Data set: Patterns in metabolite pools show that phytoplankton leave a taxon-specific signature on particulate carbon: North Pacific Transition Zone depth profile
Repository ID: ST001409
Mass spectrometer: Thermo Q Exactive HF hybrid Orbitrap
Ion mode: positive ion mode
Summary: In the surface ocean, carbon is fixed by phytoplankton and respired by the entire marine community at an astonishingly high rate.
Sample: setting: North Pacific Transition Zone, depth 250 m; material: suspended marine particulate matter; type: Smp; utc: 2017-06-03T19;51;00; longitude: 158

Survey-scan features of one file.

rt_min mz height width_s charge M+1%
1.88 432.280 2.8e5 7 1 18
1.90 135.102 4.4e5 16 - -
1.92 388.254 4.9e5 6 1 19
1.93 142.098 1.9e5 5 - -
1.95 344.228 7.3e5 6 1 16
1.95 191.031 7.0e5 5 - -
1.99 300.202 5.5e5 5 1 12
2.01 84.064 4.6e5 160 - -
2.01 283.175 2.2e5 6 - -
2.02 244.191 3.6e5 5 1 16
2.02 226.180 3.5e5 6 - -
2.05 134.064 3.1e5 6 - -
2.05 180.102 1.9e5 7 - -
2.07 84.081 1.2e6 633 - -
2.07 239.149 6.5e5 5 1 10
2.07 256.175 4.0e5 5 - -
2.11 119.086 2.1e5 4 - -
2.13 152.128 1.6e5 6 - -
2.14 385.110 3.0e5 5 - -
2.14 302.196 1.7e5 6 - -
2.16 114.092 1.9e6 5 1 7
2.16 186.113 1.4e6 5 1 9
2.16 226.144 6.2e5 7 1 12
2.16 212.149 3.8e5 5 - -
2.16 324.846 3.7e5 116 - -
2.16 322.848 3.0e5 114 - -
2.17 195.123 1.9e6 5 1 8
2.19 262.165 1.9e5 15 - -
2.19 184.105 1.6e5 11 - -
2.20 123.081 2.4e5 14 - -
2.20 135.097 2.0e5 5 - -
2.23 183.102 1.4e6 14 - -
2.23 202.180 9.8e5 7 1 12
2.23 218.139 5.6e5 15 - -
2.23 181.026 4.4e5 5 - -
2.23 198.053 2.2e5 5 - -
2.25 165.091 1.1e6 15 1 8
2.25 119.086 6.9e5 15 - -
2.25 91.055 5.6e5 15 - -
2.25 147.080 4.2e5 16 - -
2.25 137.096 3.8e5 15 1 10
2.25 223.094 1.8e5 11 - -
2.26 227.175 3.3e5 5 - -
2.28 210.160 3.4e5 5 - -
2.28 187.144 2.7e5 5 - -
2.30 182.118 6.6e6 15 1 10
2.30 151.097 2.9e6 4 1 6
2.30 132.102 2.1e6 4 1 7
2.30 168.123 1.9e6 4 - -
2.30 239.139 1.3e6 5 1 13
2.30 100.076 7.6e5 5 - -
2.30 166.098 4.5e5 133 - -
2.30 239.175 4.2e5 5 - -
2.30 282.170 3.8e5 15 - -
2.30 130.086 3.1e5 8 - -
2.30 300.192 2.7e5 5 - -
2.30 152.082 2.4e5 124 - -
2.30 167.093 2.4e5 7 - -
2.30 139.087 2.4e5 14 - -
2.30 263.111 2.0e5 5 - -
2.30 286.128 1.9e5 5 - -
2.30 201.112 1.8e5 5 - -
2.30 264.159 1.7e5 16 - -
2.30 196.145 1.6e5 4 - -
2.30 89.060 1.6e5 4 - -
2.30 170.118 1.5e5 6 - -
2.30 316.285 1.5e5 3 - -
2.31 124.087 7.1e6 4 1 6
2.31 125.082 2.2e6 4 1 6
2.31 153.074 1.5e6 8 1 9
2.31 165.114 8.3e5 5 1 9
2.31 185.100 6.7e5 6 1 8
2.31 247.167 6.6e5 5 - -
2.31 111.056 5.9e5 433 - -
2.31 315.301 2.8e5 7 1 18
2.31 211.144 2.4e5 5 - -
2.31 163.098 2.3e5 6 - -
2.31 110.060 2.1e5 9 - -
2.31 206.139 1.7e5 5 - -
2.33 200.128 1.8e6 26 1 11
2.33 98.072 1.1e6 5 - -
2.33 164.107 2.7e5 25 - -
2.33 228.123 2.4e5 10 - -
2.33 142.098 1.7e5 5 - -
2.34 101.071 2.9e6 10 1 4
2.34 109.076 6.1e5 217 1 8
2.34 241.105 1.8e5 13 - -
2.36 125.071 1.6e6 15 1 7
2.36 110.072 8.2e5 25 1 6
2.36 225.207 2.5e5 41 1 15
2.37 116.119 1.7e5 198 - -
2.39 284.149 2.8e5 15 1 13
2.39 111.067 2.0e5 31 - -
2.39 235.081 1.6e5 305 - -
2.40 90.092 9.5e5 220 1 5
2.40 88.076 5.7e5 87 - -
2.40 126.103 3.8e5 32 - -
2.40 69.045 2.1e5 159 - -
2.45 234.077 2.0e6 507 - -
2.45 656.253 4.2e5 175 1 29
2.45 128.082 2.8e5 29 - -
2.45 446.169 1.7e5 108 - -
2.48 339.622 1.7e5 109 - -
2.51 550.709 1.6e5 175 - -
2.55 89.071 1.8e5 16 - -
2.63 119.086 1.6e5 12 - -
2.72 100.076 7.8e5 45 1 6
2.80 97.040 2.1e5 15 - -
2.86 383.218 4.1e5 484 - -
2.95 168.096 3.9e5 24 - -
3.01 101.071 1.6e6 307 1 5
3.31 150.113 1.9e5 15 - -
3.33 147.984 2.3e5 193 - -
3.33 103.956 2.3e5 194 - -
3.34 277.890 1.6e5 65 - -
3.36 235.913 5.0e6 55 - -
3.36 237.911 1.1e6 53 1 5
3.36 322.848 6.0e5 26 - -
3.36 100.076 4.5e5 10 - -
3.36 442.869 2.5e5 56 - -
3.37 144.982 1.3e7 193 - -
3.37 146.980 5.5e6 193 - -
3.37 353.936 2.1e6 104 1 5
3.37 324.846 8.1e5 25 1 6
3.37 279.890 2.0e5 66 - -
3.37 165.008 1.9e5 71 - -
3.37 192.888 1.8e5 48 - -
3.40 233.915 5.6e6 55 1 5
3.40 236.916 2.5e5 55 - -
3.40 444.867 2.0e5 56 - -
3.42 145.986 5.1e5 193 - -
3.60 111.092 4.0e5 90 1 10
3.62 250.988 5.2e6 484 - -
3.62 312.041 1.2e6 364 - -
3.63 100.076 4.5e5 89 - -
3.68 268.014 5.9e5 484 - -
3.69 150.113 7.3e5 10 1 6
3.71 171.084 1.1e7 6 1 7
3.71 153.074 6.8e6 7 1 8
3.71 170.100 2.8e5 8 - -
3.71 125.079 2.3e5 7 - -
3.74 172.091 5.0e5 6 1 10
3.74 154.080 3.8e5 5 - -
3.80 121.040 5.1e5 32 - -
3.81 139.050 4.4e5 32 1 9
3.86 181.127 3.0e5 14 - -
3.87 282.279 3.7e5 562 - -
3.87 365.207 1.5e5 426 - -
3.89 338.342 4.7e5 563 - -
3.97 88.076 6.0e5 80 1 5
4.27 190.957 4.0e5 295 - -
4.33 265.004 5.8e5 483 - -
4.36 188.958 4.4e5 490 - -
4.36 292.014 4.0e5 481 - -
4.36 383.153 1.7e5 24 - -
4.44 397.912 1.5e5 70 - -
4.47 270.134 3.2e5 30 1 16
4.50 92.037 3.6e5 552 - -
4.52 273.089 2.3e5 24 1 11
4.56 268.104 4.8e5 24 1 11
4.70 400.244 4.9e5 478 - -
4.73 221.897 1.7e5 31 - -
4.77 279.890 2.4e5 40 - -
4.77 219.899 2.1e5 35 - -
4.80 84.064 4.5e5 64 - -
4.80 413.778 2.1e5 17 - -
4.82 144.982 1.6e7 246 1 4
4.82 233.915 9.0e6 33 1 5
4.82 353.936 2.7e6 141 - -
4.82 324.846 1.8e6 20 1 7
4.82 237.911 1.8e6 33 - -
4.82 322.848 1.4e6 19 1 6
4.82 136.062 1.3e6 18 1 6
4.82 355.934 1.1e6 142 1 5
4.82 442.869 3.6e5 36 - -
4.82 444.867 3.3e5 35 - -
4.82 192.888 2.9e5 32 - -
4.82 194.886 2.7e5 27 - -
4.85 103.956 3.1e5 70 - -
4.85 415.776 1.7e5 16 - -
4.86 165.008 2.4e5 103 - -
4.92 147.984 3.3e5 246 - -
4.94 277.890 1.7e5 41 - -
5.11 114.067 1.7e5 22 - -
5.12 181.170 1.9e5 494 - -
5.14 313.176 1.6e5 438 - -
5.30 276.196 2.6e5 569 - -
5.35 117.147 2.1e5 348 - -
5.41 444.271 3.3e5 324 - -
5.41 373.093 1.9e5 255 - -
5.49 83.061 9.5e6 646 1 5
5.55 139.058 4.0e5 23 - -
5.59 138.055 5.3e6 24 - -
5.65 84.064 4.5e5 199 - -
5.68 118.123 3.3e5 120 1 9
5.68 193.134 1.5e5 447 - -
5.71 116.144 2.4e6 609 - -
5.74 181.102 6.4e5 25 1 8
5.74 241.155 2.0e5 523 - -
5.77 134.090 1.7e5 26 - -
